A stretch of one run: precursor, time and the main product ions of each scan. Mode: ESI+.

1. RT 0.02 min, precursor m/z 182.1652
72.9371/8, 74.0964/56, 90.9476/3, 97.9688/7, 113.9637/100, 131.9742/31, 140.1263/12, 141.9586/29, 155.9745/7, 159.9691/21.

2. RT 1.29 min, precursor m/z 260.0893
53.0526/6, 64.9198/5, 78.0226/5, 82.1057/6, 110.0600/7, 193.1286/7, 203.1462/6, 213.8273/6, 260.0894/100.

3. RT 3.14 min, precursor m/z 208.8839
61.0845/3, 64.9128/3, 66.0748/3, 70.0667/3, 71.9967/3, 84.0117/3, 122.9245/48, 124.9226/100, 202.1383/3, 205.0856/3.

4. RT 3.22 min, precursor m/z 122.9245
51.1517/37, 52.6791/36, 62.2853/39, 62.3477/35, 64.6723/37, 67.2118/38, 72.6868/38, 80.0494/100, 95.2625/38, 99.4996/47.

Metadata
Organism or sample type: Komagataella phaffii
MS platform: Q Exactive HF
Method: HILIC BEH Amide, positive mode, DDA, Q Exactive HF
Title: Komagataella phaffii metabolites BEH Amide 50mM HCOONH4
